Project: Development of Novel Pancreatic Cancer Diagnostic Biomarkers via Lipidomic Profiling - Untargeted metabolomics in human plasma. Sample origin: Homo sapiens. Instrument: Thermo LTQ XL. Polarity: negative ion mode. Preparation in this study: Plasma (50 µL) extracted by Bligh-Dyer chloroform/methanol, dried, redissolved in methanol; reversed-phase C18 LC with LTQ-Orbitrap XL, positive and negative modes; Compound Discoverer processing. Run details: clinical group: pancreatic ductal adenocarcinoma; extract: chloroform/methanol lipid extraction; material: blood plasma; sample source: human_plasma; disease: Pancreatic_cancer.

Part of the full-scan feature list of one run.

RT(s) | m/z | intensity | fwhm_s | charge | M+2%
777 | 249.963 | 1.9e4 | 26 | - | -
783 | 694.631 | 5.9e4 | 17 | 1 | -
785 | 128.975 | 1.6e4 | 12 | - | -
813 | 104.954 | 1.9e4 | 53 | - | -
864 | 113.989 | 2.5e4 | 237 | - | -
864 | 104.954 | 1.9e4 | 9 | - | -
876 | 249.963 | 2.5e4 | 231 | - | -
896 | 240.927 | 1.7e4 | 12 | - | -
923 | 104.954 | 2.0e4 | 17 | - | -
931 | 157.011 | 2.3e4 | 87 | - | -
984 | 157.011 | 1.9e4 | 16 | - | -
1019 | 306.917 | 4.6e4 | 199 | - | -
1019 | 374.905 | 2.2e4 | 168 | - | -
1019 | 240.927 | 1.8e4 | 11 | - | -
1024 | 170.944 | 2.4e4 | 270 | - | -
1025 | 139.007 | 2.6e4 | 27 | - | -
1033 | 315.040 | 2.3e4 | 7 | - | -
1046 | 316.946 | 4.1e5 | 123 | - | -
1046 | 384.933 | 1.8e5 | 116 | - | -
1046 | 452.921 | 7.6e4 | 56 | - | -
1049 | 113.989 | 3.8e4 | 13 | - | -
1052 | 154.974 | 2.6e5 | 67 | - | -
1052 | 226.965 | 1.5e5 | 8 | - | -
1052 | 128.975 | 1.1e5 | 33 | - | -
1052 | 294.952 | 7.1e4 | 6 | - | -
1053 | 158.978 | 1.7e5 | 6 | - | -
1055 | 304.912 | 5.5e4 | 3 | - | -
1064 | 178.957 | 5.0e4 | 29 | - | -
1073 | 126.979 | 4.3e4 | 8 | - | -
1075 | 170.944 | 5.1e4 | 7 | - | -
1084 | 218.971 | 5.1e4 | 30 | - | -
1093 | 226.965 | 4.7e4 | 14 | - | -
1094 | 170.944 | 4.8e4 | 11 | - | -
1100 | 170.944 | 7.7e4 | 4 | - | -
1104 | 89.024 | 6.1e4 | 15 | - | -
1104 | 96.960 | 5.7e4 | 7 | - | -
1110 | 306.918 | 4.5e4 | 5 | - | -
1118 | 104.954 | 6.4e4 | 88 | - | -
1118 | 170.944 | 5.7e4 | 19 | - | -
1119 | 91.004 | 1.8e5 | 4 | - | -
1133 | 306.918 | 4.7e4 | 6 | - | -
1153 | 140.986 | 7.8e4 | 69 | - | -
1153 | 89.024 | 6.4e4 | 15 | - | -
1153 | 96.960 | 5.1e4 | 5 | - | -
1158 | 104.954 | 5.6e4 | 8 | - | -
1174 | 91.004 | 3.0e5 | 2 | - | -
1174 | 89.024 | 9.3e4 | 21 | - | -
1184 | 96.960 | 5.1e4 | 3 | - | -
